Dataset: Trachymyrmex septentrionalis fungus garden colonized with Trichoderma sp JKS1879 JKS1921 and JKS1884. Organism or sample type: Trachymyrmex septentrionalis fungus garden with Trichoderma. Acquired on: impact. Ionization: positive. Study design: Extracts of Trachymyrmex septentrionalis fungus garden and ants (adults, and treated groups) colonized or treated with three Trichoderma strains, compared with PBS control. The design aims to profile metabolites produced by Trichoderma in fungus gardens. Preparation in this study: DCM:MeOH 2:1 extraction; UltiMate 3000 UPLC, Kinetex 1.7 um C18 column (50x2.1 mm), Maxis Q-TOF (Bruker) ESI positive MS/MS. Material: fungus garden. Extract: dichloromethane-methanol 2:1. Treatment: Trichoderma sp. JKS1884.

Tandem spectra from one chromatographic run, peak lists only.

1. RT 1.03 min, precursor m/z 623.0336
540.0052/100 | 623.0314/95 | 477.9888/37 |
558.0159/35 | 475.9921/20 | 455.9873/18 |
393.9697/18 | 413.9742/15 | 415.9715/14 |
541.0081/10 | 331.9517/9 | 351.9583/8 |
457.9841/6 | 289.9420/6 | 353.9536/5 |
478.9900/5 | 373.9624/5 | 290.9264/4

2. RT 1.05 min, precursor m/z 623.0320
623.0317/100 | 540.0059/99 | 477.9894/43 |
558.0162/29 | 393.9697/21 | 475.9927/21 |
455.9882/19 | 413.9767/14 | 541.0084/13 |
415.9734/12 | 331.9534/10 | 351.9599/10 |
457.9836/7 | 289.9435/6 | 269.9391/5 |
353.9570/4 | 478.9909/4 | 287.9467/4

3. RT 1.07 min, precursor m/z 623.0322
623.0320/100 | 540.0056/96 | 477.9890/34 |
558.0168/34 | 393.9698/22 | 475.9937/20 |
455.9862/19 | 413.9760/13 | 415.9729/12 |
541.0095/12 | 331.9539/10 | 351.9604/7 |
457.9799/6 | 289.9428/6 | 478.9885/5 |
353.9550/5 | 290.9278/4 | 269.9370/4

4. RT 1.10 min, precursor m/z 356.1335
132.0846/100 | 133.0532/53 | 178.0891/26 |
120.0854/14 | 227.1020/11 | 130.0685/11 |
169.1378/11 | 116.0754/10 | 197.1292/9 |
214.1568/9 | 105.0751/7 | 166.0842/7 |
179.0918/6 | 143.1203/6 | 133.0843/6 |
129.0691/5 | 134.0581/5 | 180.0997/5

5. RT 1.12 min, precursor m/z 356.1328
132.0842/100 | 133.0539/35 | 116.0740/33 |
130.0676/29 | 178.0886/26 | 215.1430/12 |
209.0910/9 | 227.0961/9 | 133.0857/9 |
310.1331/9 | 292.1119/8 | 150.0936/8 |
311.1249/7 | 120.0854/7 | 197.1291/6 |
182.1352/6 | 261.0676/6 | 143.0893/5

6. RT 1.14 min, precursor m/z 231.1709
116.0751/100 | 132.1093/14 | 117.0777/12 |
155.0830/6 | 143.1208/5 | 105.0802/5 |
120.0871/5 | 182.9581/5 | 152.1106/5 |
156.0496/5 | 110.0738/4 | 169.0985/4 |
145.0658/4 | 178.0595/4 | 98.0668/4 |
137.0296/4 | 107.0921/4 | 149.0892/4

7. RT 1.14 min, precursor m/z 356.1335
132.0854/100 | 133.0538/30 | 178.0875/28 |
116.0746/20 | 133.0859/17 | 310.1342/15 |
150.0907/13 | 130.0685/10 | 197.1325/9 |
215.1378/5 | 264.1245/5 | 120.0861/4 |
110.0761/4 | 160.0752/4 | 180.0934/4 |
170.0853/4 | 292.1217/4 | 227.1128/4

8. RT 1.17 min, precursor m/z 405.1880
262.1304/100 | 133.0533/96 | 244.1191/33 |
263.1355/25 | 216.1236/24 | 130.0896/20 |
201.1229/16 | 144.1053/16 | 173.1292/14 |
144.0681/13 | 129.1046/12 | 229.1233/12 |
233.1161/12 | 171.0625/10 | 195.1181/10 |
226.1031/10 | 142.0471/10 | 120.0835/9

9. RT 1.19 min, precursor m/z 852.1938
231.1712/100 | 622.0295/84 | 229.1551/38 |
232.1753/15 | 116.0750/11 | 623.0374/9 |
132.1045/9 | 233.1485/8 | 230.1570/6 |
185.1660/4 | 187.1482/3 | 644.0071/3

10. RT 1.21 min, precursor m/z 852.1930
231.1714/100 | 622.0281/48 | 229.1566/39 |
116.0751/22 | 232.1772/12 | 623.0355/8 |
132.1055/8 | 233.1510/5 | 185.1643/5 |
187.1470/4

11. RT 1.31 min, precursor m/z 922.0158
922.0139/100 | 327.1871/6 | 301.1370/6 |
278.1189/6 | 343.2065/6 | 507.0962/6 |
773.2589/5 | 253.0862/5 | 789.9710/5 |
622.0312/5 | 184.0845/5 | 305.1301/5 |
490.1770/4 | 597.1401/4 | 355.1884/4 |
141.0706/4 | 299.0861/4 | 706.6283/4

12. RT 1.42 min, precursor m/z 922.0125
922.0156/100 | 136.0771/11 | 622.0330/7 |
297.1696/6 | 311.0286/5 | 461.8212/5 |
341.1939/5 | 789.9769/5 | 296.1654/5 |
341.0880/5 | 146.0539/5 | 209.1334/5 |
145.0604/4 | 295.1613/4 | 525.1282/4 |
290.1004/4 | 458.2921/4 | 281.0768/4

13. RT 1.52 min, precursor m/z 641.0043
602.0238/100 | 641.0068/19 | 120.0849/16 |
319.1049/14 | 180.1003/12 | 603.0275/11 |
165.0836/11 | 189.0836/10 | 237.1380/10 |
239.0876/10 | 326.1400/10 | 246.0824/10 |
144.1075/9 | 195.0952/9 | 623.0191/9 |
213.1272/9 | 518.1135/9 | 507.0583/9

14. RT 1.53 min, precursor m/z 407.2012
262.1289/100 | 133.0540/63 | 144.1048/54 |
128.0721/29 | 244.1167/27 | 246.0978/23 |
263.1331/20 | 193.0962/14 | 120.0858/13 |
116.0760/11 | 247.1051/10 | 136.0786/10 |
129.0744/9 | 213.1276/9 | 145.1085/9 |
201.1314/9 | 216.1261/8 | 115.0390/8

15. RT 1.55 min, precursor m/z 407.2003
262.1287/100 | 144.1061/52 | 133.0531/48 |
246.1016/24 | 244.1267/21 | 128.0728/15 |
201.1252/15 | 230.1396/10 | 187.1424/9 |
100.0818/8 | 228.0496/7 | 130.0938/7 |
120.0860/7 | 98.1030/7 | 193.0992/6 |
248.1095/6 | 159.1144/6 | 323.1866/6

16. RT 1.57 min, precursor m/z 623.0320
540.0060/100 | 623.0320/91 | 477.9889/39 |
558.0180/33 | 393.9690/26 | 475.9937/24 |
455.9863/19 | 413.9749/16 | 415.9710/15 |
541.0070/12 | 331.9527/11 | 351.9596/8 |
289.9434/7 | 457.9805/7 | 333.9480/5 |
290.9275/5 | 353.9555/5 | 478.9847/4

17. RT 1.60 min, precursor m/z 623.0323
540.0051/100 | 623.0315/94 | 477.9886/41 |
558.0173/37 | 393.9691/25 | 475.9919/24 |
455.9864/20 | 413.9756/15 | 331.9533/14 |
415.9724/14 | 541.0076/13 | 351.9591/8 |
289.9431/8 | 457.9820/6 | 287.9464/5 |
353.9535/5 | 478.9878/5 | 333.9485/5

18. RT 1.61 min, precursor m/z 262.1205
120.0852/100 | 188.0736/48 | 146.0626/29 |
159.0953/13 | 144.0840/10 | 189.0760/10 |
170.0636/8 | 147.0702/8 | 129.1112/7 |
132.0859/7 | 132.1071/6 | 119.0750/6 |
103.0549/5 | 116.0754/5 | 203.1027/5 |
119.0970/5 | 176.0266/4 | 226.0495/4

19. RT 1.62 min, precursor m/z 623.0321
540.0054/100 | 623.0327/87 | 477.9885/38 |
558.0162/36 | 393.9694/25 | 475.9933/23 |
455.9857/20 | 413.9762/17 | 541.0092/14 |
415.9717/14 | 331.9533/12 | 351.9594/9 |
289.9429/8 | 457.9825/7 | 287.9468/6 |
353.9538/6 | 395.9662/5 | 478.9895/5

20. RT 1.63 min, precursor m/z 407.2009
262.1287/100 | 144.1051/51 | 246.0962/39 |
133.0515/36 | 128.0756/29 | 130.0893/22 |
248.1125/22 | 244.1189/20 | 230.1425/13 |
263.1316/12 | 98.1065/11 | 161.0460/8 |
229.1579/7 | 156.1051/7 | 146.0645/6 |
213.1261/6 | 132.0833/6 | 134.0565/6

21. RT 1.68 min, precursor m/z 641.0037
602.0211/100 | 408.1306/19 | 605.0217/15 |
468.1628/14 | 262.1119/13 | 381.2181/13 |
186.1240/12 | 409.0414/11 | 322.1090/11 |
369.0276/11 | 582.0231/11 | 181.1010/11 |
553.1743/11 | 254.9243/11 | 201.1271/10 |
339.9241/10 | 538.0112/10 | 261.1353/10

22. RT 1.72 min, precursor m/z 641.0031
602.0284/100 | 641.0030/41 | 232.0780/19 |
365.1215/17 | 540.0234/16 | 339.1403/16 |
316.1105/15 | 276.1601/15 | 161.0473/15 |
499.9960/14 | 186.0211/14 | 465.2159/14 |
622.0278/13 | 136.0805/13 | 429.1609/13 |
361.1605/13 | 448.1057/13 | 248.1213/12

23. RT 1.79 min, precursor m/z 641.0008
602.0214/100 | 217.0811/17 | 175.1298/14 |
126.0626/13 | 199.1079/13 | 226.1181/12 |
233.1031/12 | 601.9316/12 | 277.1363/12 |
306.1018/11 | 603.0222/11 | 133.0663/11 |
238.0658/11 | 522.0527/11 | 305.1216/11 |
265.1581/10 | 353.0536/10 | 279.1256/10

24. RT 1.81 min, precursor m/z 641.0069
602.0205/100 | 637.9721/13 | 228.0942/11 |
639.2407/11 | 338.1016/11 | 603.0173/11 |
204.0793/11 | 384.1759/10 | 239.0701/10 |
464.2360/10 | 582.0117/10 | 564.2183/10 |
377.1329/9 | 370.1622/9 | 122.0945/9 |
295.1483/9 | 453.1211/9 | 550.2391/9

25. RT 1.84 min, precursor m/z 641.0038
602.0166/100 | 582.0129/20 | 641.0096/16 |
263.1295/14 | 186.1360/13 | 270.1909/13 |
604.0147/13 | 180.0347/13 | 479.1824/12 |
527.1516/12 | 209.1641/12 | 496.1629/12 |
603.0201/12 | 178.0467/11 | 208.0625/11 |
490.1982/11 | 540.0107/10 | 578.1882/10

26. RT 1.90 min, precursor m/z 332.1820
187.1462/100 | 188.0714/42 | 209.1299/23 |
144.1055/21 | 128.0732/18 | 173.1287/17 |
116.0750/14 | 187.0929/14 | 142.1278/13 |
156.0653/13 | 130.0715/12 | 146.0604/11 |
159.0944/10 | 201.1247/10 | 216.1118/9 |
260.0483/8 | 125.0759/8 | 96.0488/7

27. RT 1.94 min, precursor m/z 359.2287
183.1151/100 | 182.1311/75 | 197.1303/56 |
196.1448/43 | 201.1228/31 | 116.0738/30 |
138.0963/21 | 158.1211/19 | 200.1415/19 |
215.1376/16 | 210.1288/15 | 214.1600/13 |
102.0588/13 | 184.1133/11 | 171.1130/9 |
211.1129/9 | 185.0913/8 | 129.0722/8

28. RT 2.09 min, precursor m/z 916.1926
295.1659/100 | 136.0788/86 | 296.1707/18 |
622.0322/14 | 293.1710/11 | 249.1610/11 |
278.1390/6 | 137.0828/6 | 250.1531/5 |
644.0167/5 | 119.0566/4 | 291.1567/4 |
138.0873/4 | 292.1573/4 | 297.1739/3 |
236.1257/3

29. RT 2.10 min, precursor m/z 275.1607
116.0752/100 | 165.0215/36 | 256.0621/16 |
228.0630/11 | 212.0758/11 | 213.0805/11 |
225.1021/11 | 98.1033/10 | 166.0184/9 |
95.0712/8 | 117.0765/7 | 217.0974/6 |
201.0547/6 | 246.0986/6 | 135.0392/6 |
171.0694/6 | 183.1248/6 | 110.0641/5

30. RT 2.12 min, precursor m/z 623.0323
540.0052/100 | 623.0314/95 | 477.9884/40 |
558.0157/32 | 393.9689/24 | 475.9929/22 |
455.9847/19 | 415.9715/16 | 413.9766/15 |
541.0093/13 | 331.9520/12 | 351.9593/10 |
457.9839/7 | 289.9444/7 | 353.9541/6 |
478.9843/5 | 287.9479/5 | 290.9283/4

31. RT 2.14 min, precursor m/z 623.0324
540.0056/100 | 623.0326/93 | 477.9892/38 |
558.0167/35 | 393.9696/24 | 475.9937/23 |
455.9875/19 | 415.9724/15 | 413.9765/14 |
541.0117/12 | 331.9539/12 | 351.9605/9 |
289.9440/6 | 457.9816/5 | 353.9547/5 |
290.9285/5 | 395.9660/5 | 291.9389/5

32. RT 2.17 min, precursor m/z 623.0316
540.0062/100 | 623.0325/98 | 477.9886/40 |
558.0165/36 | 475.9929/26 | 393.9693/23 |
455.9878/22 | 413.9754/15 | 415.9718/14 |
331.9528/14 | 541.0063/11 | 351.9596/10 |
457.9840/7 | 289.9436/7 | 291.9401/5 |
353.9533/5 | 290.9277/5 | 478.9840/5

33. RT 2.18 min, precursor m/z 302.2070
158.1214/100 | 188.0713/72 | 144.1050/59 |
157.1386/42 | 159.0984/23 | 143.1223/22 |
144.0862/18 | 146.0629/16 | 187.0999/10 |
146.0796/9 | 145.1069/9 | 170.0621/8 |
147.1205/8 | 201.1217/8 | 185.0732/7 |
224.1660/7 | 279.1260/7 | 98.0994/7

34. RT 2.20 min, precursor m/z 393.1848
133.0531/100 | 234.0992/61 | 216.0883/48 |
136.0818/36 | 166.0534/18 | 187.1431/15 |
120.0856/15 | 102.0602/15 | 144.1017/14 |
132.0866/14 | 110.0752/13 | 188.0751/12 |
217.0970/12 | 133.0317/11 | 167.0589/10 |
159.0924/9 | 207.1009/9 | 233.1694/9

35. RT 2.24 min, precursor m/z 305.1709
188.0709/100 | 159.0936/51 | 144.1047/36 |
132.0838/35 | 144.0861/32 | 146.0847/29 |
146.0628/22 | 189.0725/16 | 130.0693/13 |
160.0992/12 | 170.0613/11 | 128.0768/9 |
147.0876/9 | 132.0488/7 | 142.0947/7 |
158.0939/7 | 205.0948/7 | 120.0824/7

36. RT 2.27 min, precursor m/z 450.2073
209.1300/100 | 144.1051/94 | 133.0539/81 |
256.0838/31 | 300.1564/31 | 255.1334/29 |
415.1707/27 | 181.1351/24 | 142.0523/14 |
198.1116/14 | 237.1261/14 | 432.1968/14 |
210.1312/12 | 132.1043/12 | 125.0976/11 |
115.0428/10 | 145.1087/10 | 190.0725/9

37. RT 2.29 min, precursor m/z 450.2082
209.1301/100 | 144.1046/84 | 133.0542/68 |
255.1369/47 | 300.1548/34 | 256.0829/31 |
415.1683/24 | 432.1981/23 | 198.1123/16 |
210.1316/15 | 120.0857/11 | 142.0539/10 |
237.1223/10 | 98.0636/9 | 181.1336/9 |
228.0926/9 | 301.1553/9 | 208.0808/8

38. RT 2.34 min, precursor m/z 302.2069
144.1041/100 | 143.1200/81 | 188.0730/76 |
159.0938/46 | 98.1016/20 | 132.0865/18 |
130.0678/17 | 146.0839/16 | 146.0652/12 |
170.0642/8 | 130.0879/8 | 189.0814/8 |
205.0979/7 | 102.0617/7 | 209.1239/7 |
213.1193/7 | 98.0682/7 | 160.0792/7

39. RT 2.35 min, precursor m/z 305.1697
144.1059/100 | 188.0729/84 | 159.0955/65 |
146.0852/39 | 146.0639/33 | 144.0839/33 |
132.0848/26 | 189.0732/21 | 128.0738/15 |
130.0702/15 | 156.0683/15 | 127.0923/14 |
129.1073/14 | 170.0623/13 | 204.0480/12 |
145.1052/11 | 98.1018/11 | 133.0860/10

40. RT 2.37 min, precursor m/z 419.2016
133.0529/100 | 276.1433/82 | 258.1330/31 |
144.1061/25 | 218.0815/15 | 277.1467/14 |
258.0894/11 | 128.0740/9 | 401.1368/7 |
110.0777/7 | 230.1367/6 | 145.1101/5 |
259.1407/5 | 98.0989/5 | 259.0916/4 |
208.0596/4 | 154.1037/4 | 220.1045/4

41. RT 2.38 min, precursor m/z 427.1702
133.0534/100 | 310.1301/84 | 213.1232/71 |
132.0846/68 | 187.1084/64 | 120.0840/51 |
116.0739/36 | 178.0882/24 | 214.1208/22 |
292.1147/21 | 216.0887/18 | 249.1255/17 |
215.1049/14 | 136.0797/14 | 200.1068/13 |
187.1464/13 | 215.1314/12 | 234.0991/12

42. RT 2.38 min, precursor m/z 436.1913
199.1085/100 | 200.0563/86 | 260.0747/62 |
133.0523/57 | 331.1458/40 | 359.1430/32 |
246.0970/32 | 190.0775/24 | 153.1077/22 |
193.0958/21 | 166.0877/19 | 134.0565/18 |
257.0746/18 | 110.0737/17 | 136.0818/17 |
200.1160/17 | 261.0849/16 | 120.0810/16

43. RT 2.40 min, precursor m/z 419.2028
276.1462/100 | 133.0537/68 | 258.1363/18 |
144.1049/16 | 134.0568/9 | 201.1232/7 |
258.0897/7 | 173.1353/7 | 259.1348/6 |
159.0769/6 | 116.0775/6 | 102.0636/6 |
120.0883/6 | 218.0851/6 | 185.0939/6 |
208.0636/5 | 277.1479/5 | 98.1007/4

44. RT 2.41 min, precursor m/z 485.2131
133.0521/100 | 276.1452/88 | 240.0981/32 |
178.0873/27 | 239.1154/26 | 132.0854/21 |
213.1237/21 | 277.1477/19 | 258.1315/19 |
110.0758/18 | 257.1261/16 | 211.1387/15 |
195.0755/14 | 256.0797/14 | 225.1704/14 |
146.0916/14 | 229.1586/13 | 212.1070/12

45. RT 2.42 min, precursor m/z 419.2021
276.1438/100 | 133.0536/69 | 258.1330/33 |
144.1043/22 | 208.0623/10 | 230.1362/9 |
128.0753/8 | 277.1492/7 | 187.0714/7 |
116.0761/6 | 190.0491/6 | 215.1382/5 |
202.0751/5 | 217.1321/4 | 144.0657/4 |
201.1278/4 | 156.1109/4 | 120.0853/4

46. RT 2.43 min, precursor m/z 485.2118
276.1446/100 | 133.0531/97 | 239.1153/31 |
211.1182/29 | 178.0898/27 | 213.1258/25 |
144.1062/24 | 110.0765/21 | 240.0995/20 |
225.1774/19 | 132.0831/18 | 255.1449/18 |
257.1235/17 | 258.1270/16 | 171.1128/16 |
98.1014/15 | 229.1596/15 | 146.0940/12

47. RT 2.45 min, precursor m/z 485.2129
276.1434/100 | 133.0528/87 | 258.1308/43 |
116.0767/40 | 239.1156/32 | 201.1215/29 |
178.0846/28 | 182.1327/27 | 128.0879/25 |
211.1247/20 | 213.1195/18 | 186.0822/17 |
277.1507/17 | 211.1552/16 | 241.0800/16 |
212.1112/16 | 194.0821/15 | 214.1317/15

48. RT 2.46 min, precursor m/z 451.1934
144.1055/100 | 209.1283/90 | 255.1363/49 |
133.0510/44 | 292.1010/36 | 256.0785/26 |
415.1688/26 | 237.1265/24 | 213.1262/20 |
142.0526/17 | 208.0995/15 | 210.1304/15 |
120.0826/14 | 199.0990/14 | 207.1158/13 |
166.0934/13 | 98.1005/12 | 183.1481/12

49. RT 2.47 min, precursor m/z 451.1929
209.1299/100 | 144.1043/81 | 133.0520/77 |
255.1362/58 | 256.0821/38 | 120.0815/34 |
415.1691/24 | 277.1143/23 | 157.1015/23 |
274.0928/22 | 292.1028/22 | 237.1212/20 |
159.0787/20 | 166.0892/19 | 181.1359/19 |
116.0754/17 | 142.0501/15 | 156.1067/15

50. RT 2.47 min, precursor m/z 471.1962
133.0527/100 | 194.0830/92 | 148.0785/84 |
326.1229/77 | 312.1070/52 | 136.0815/43 |
199.1098/31 | 246.0942/25 | 200.0591/21 |
233.0921/19 | 327.1266/17 | 308.1132/16 |
244.0954/16 | 121.0673/15 | 153.1059/14 |
405.1910/13 | 228.0864/12 | 293.1527/12

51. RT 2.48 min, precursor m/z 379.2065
136.0794/100 | 120.0873/32 | 114.0959/31 |
234.1226/17 | 259.1606/15 | 173.1302/13 |
175.0909/13 | 216.1191/11 | 235.1420/10 |
217.0959/9 | 116.0763/8 | 201.1238/7 |
172.0795/7 | 295.1668/7 | 157.1010/7 |
128.1125/7 | 137.0796/6 | 199.1126/6

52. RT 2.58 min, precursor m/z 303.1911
158.1197/100 | 144.1046/11 | 159.0946/11 |
98.1014/10 | 159.1244/9 | 132.0850/5 |
188.0747/4 | 144.0850/3 | 102.0614/3

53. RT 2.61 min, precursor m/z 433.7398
157.1367/100 | 185.1311/18 | 201.1239/18 |
159.1149/15 | 173.1313/15 | 229.1200/15 |
256.0719/14 | 215.1420/14 | 213.0915/13 |
187.1077/12 | 284.1638/12 | 185.0907/12 |
338.1817/12 | 159.0939/11 | 197.1315/11 |
193.0987/10 | 373.2123/10 | 158.1428/9

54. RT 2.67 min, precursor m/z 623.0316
540.0056/100 | 623.0323/91 | 477.9883/40 |
558.0157/33 | 393.9713/22 | 475.9941/22 |
455.9877/19 | 413.9760/15 | 415.9715/14 |
331.9526/13 | 541.0075/11 | 351.9591/9 |
457.9842/6 | 289.9442/6 | 291.9379/5 |
287.9470/5 | 353.9555/4 | 333.9476/4

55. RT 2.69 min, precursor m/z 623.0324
540.0056/100 | 623.0327/95 | 477.9881/38 |
558.0169/35 | 475.9938/24 | 393.9706/21 |
455.9871/17 | 413.9763/15 | 541.0082/12 |
415.9707/12 | 331.9528/12 | 351.9583/7 |
457.9839/7 | 289.9435/7 | 478.9901/6 |
373.9677/5 | 287.9477/5 | 290.9266/4

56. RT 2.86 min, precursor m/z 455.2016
262.1292/100 | 133.0533/70 | 244.1180/19 |
144.1044/17 | 178.0872/15 | 263.1314/11 |
136.0785/6 | 310.1260/5 | 120.0837/4 |
116.0758/4 | 132.0830/4 | 245.1221/4 |
134.0566/4 | 216.1273/3 | 130.0898/3 |
215.1411/3 | 226.1061/3 | 214.1577/3

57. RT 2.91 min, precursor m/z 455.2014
178.0878/100 | 262.1286/52 | 136.0792/31 |
244.1194/28 | 215.1398/19 | 133.0538/13 |
144.1049/13 | 243.1350/12 | 179.0912/10 |
201.1240/10 | 130.0883/9 | 121.0691/8 |
373.1715/8 | 337.1716/8 | 280.1197/7 |
116.0748/7 | 150.0936/7 | 228.1355/7

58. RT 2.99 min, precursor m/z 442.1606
166.0524/100 | 186.0929/63 | 204.0668/26 |
187.0951/10 | 167.0556/9 | 232.0608/7 |
213.1247/4 | 201.1242/4 | 205.0682/3

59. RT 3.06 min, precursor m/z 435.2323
133.0529/100 | 276.1445/92 | 258.1348/20 |
277.1476/13 | 144.1048/12 | 234.1122/8 |
98.1016/8 | 132.0693/5 | 245.1501/5 |
134.0562/5 | 120.0853/4 | 161.0478/4 |
257.1882/4 | 230.1397/3 | 115.0443/3

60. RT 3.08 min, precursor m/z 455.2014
178.0880/100 | 296.1127/99 | 132.0843/60 |
200.1408/30 | 278.1023/17 | 297.1171/14 |
179.0909/12 | 228.1351/10 | 120.0851/8 |
298.1240/7 | 250.1074/6 | 133.0883/6 |
291.1667/4 | 344.1315/4 | 201.1409/4 |
155.1216/4 | 144.1055/3 | 116.0754/3

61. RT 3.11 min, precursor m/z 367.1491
208.0620/100 | 207.1158/24 | 120.0843/20 |
190.0522/14 | 218.0471/13 | 178.0522/9 |
234.1117/7 | 162.0942/7 | 209.0644/7 |
144.0839/6 | 110.0785/5 | 173.1285/5 |
208.1150/4 | 162.0578/4 | 151.0429/4 |
166.0534/4

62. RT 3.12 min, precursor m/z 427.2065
266.0811/100 | 317.0719/94 | 173.1313/92 |
120.0859/58 | 136.0786/58 | 114.0968/42 |
201.1296/37 | 116.0741/36 | 204.0671/35 |
363.1568/23 | 222.0754/21 | 195.0900/17 |
235.1433/17 | 205.0692/16 | 166.0889/16 |
307.1607/16 | 272.0497/15 | 216.1235/15

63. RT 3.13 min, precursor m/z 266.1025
220.0972/100 | 166.0527/38 | 178.0521/34 |
221.1011/16 | 179.0557/9 | 167.0562/7 |
157.1049/6 | 148.0400/5 | 173.0984/5 |
145.0971/5 | 147.0827/4 | 195.0968/4 |
120.0860/4 | 164.0351/4 | 99.0531/4 |
105.0738/4 | 177.0455/4 | 173.1340/4

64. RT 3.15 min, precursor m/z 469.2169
133.0533/100 | 276.1440/93 | 214.1560/21 |
258.1327/21 | 197.1296/13 | 277.1477/11 |
196.1457/11 | 144.1052/7 | 242.1494/7 |
116.0757/6 | 98.1022/6 | 134.0559/6 |
224.1406/5 | 225.1238/4 | 178.0891/3

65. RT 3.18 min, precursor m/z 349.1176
349.1170/100 | 240.0659/75 | 241.0726/26 |
201.1243/7 | 120.0847/7 | 110.0751/6 |
188.0715/6 | 192.0678/6 | 255.1429/4 |
212.0713/4 | 242.0771/3 | 156.1046/3 |
232.0972/3 | 202.1089/2

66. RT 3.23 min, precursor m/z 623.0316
623.0319/100 | 540.0054/91 | 477.9885/35 |
558.0159/30 | 475.9934/22 | 393.9705/21 |
455.9867/17 | 413.9757/13 | 541.0087/12 |
415.9709/11 | 331.9537/9 | 351.9616/9 |
289.9426/6 | 457.9825/5 | 353.9549/4 |
329.9582/4 | 287.9475/4 | 478.9900/4

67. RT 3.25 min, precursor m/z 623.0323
623.0319/100 | 540.0051/95 | 477.9888/36 |
558.0163/32 | 475.9928/21 | 455.9878/20 |
393.9697/20 | 413.9760/15 | 415.9733/14 |
331.9533/12 | 541.0066/12 | 457.9812/9 |
351.9583/8 | 289.9430/8 | 353.9543/6 |
269.9360/5 | 559.0177/5 | 290.9279/5

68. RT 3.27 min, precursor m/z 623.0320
623.0314/100 | 540.0054/96 | 477.9882/36 |
558.0157/35 | 475.9938/21 | 393.9692/20 |
455.9865/18 | 413.9749/14 | 415.9712/14 |
331.9536/11 | 541.0093/10 | 351.9587/8 |
289.9430/7 | 457.9837/6 | 290.9268/5 |
353.9552/4 | 333.9491/4 | 559.0143/4

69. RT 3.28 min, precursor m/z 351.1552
192.0663/100 | 159.0940/52 | 234.1126/48 |
178.0512/28 | 158.1201/23 | 132.0848/19 |
144.0846/17 | 130.0686/14 | 193.0702/13 |
170.0620/12 | 166.0518/10 | 120.0846/7 |
146.0641/7 | 349.1156/5 | 159.1251/5 |
240.0667/5 | 235.1210/4 | 179.0571/4

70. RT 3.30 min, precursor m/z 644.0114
415.2169/100 | 284.1260/60 | 416.2169/45 |
213.1228/44 | 155.0827/41 | 199.1790/27 |
243.1347/27 | 201.1267/26 | 644.0139/25 |
187.0727/24 | 390.1854/21 | 260.0702/19 |
641.3107/19 | 310.1740/18 | 256.1306/17 |
318.1647/15 | 136.0768/15 | 295.0689/15

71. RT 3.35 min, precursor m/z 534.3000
276.1436/100 | 133.0528/33 | 262.1281/17 |
277.1471/14 | 258.1337/12 | 375.2089/8 |
213.1239/6 | 144.1064/6 | 171.1113/4 |
263.1339/4 | 134.0573/3 | 143.1213/3 |
244.1188/3 | 136.0781/3

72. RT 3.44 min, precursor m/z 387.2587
268.0976/100 | 269.1003/33 | 146.1216/13 |
197.1305/11 | 211.0752/10 | 243.0472/10 |
130.0724/9 | 136.0453/8 | 213.1210/8 |
159.1089/8 | 143.1136/8 | 110.0792/7 |
271.0697/7 | 147.0829/6 | 270.1088/6 |
184.0981/6 | 222.0346/6 | 175.0831/6

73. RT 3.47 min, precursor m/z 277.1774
178.0522/100 | 277.1781/93 | 234.1139/83 |
166.0535/49 | 120.0870/18 | 123.0481/11 |
137.0277/6 | 110.0660/5 | 179.0887/4 |
182.0801/4 | 129.0732/4 | 245.0782/3 |
219.0324/3

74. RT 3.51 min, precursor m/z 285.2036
285.2038/100 | 216.1069/21 | 184.1348/6 |
217.1055/2 | 223.1818/1 | 185.0704/1 |
245.1464/1 | 185.1342/1 | 245.0641/1 |
123.1216/1 | 202.0426/1
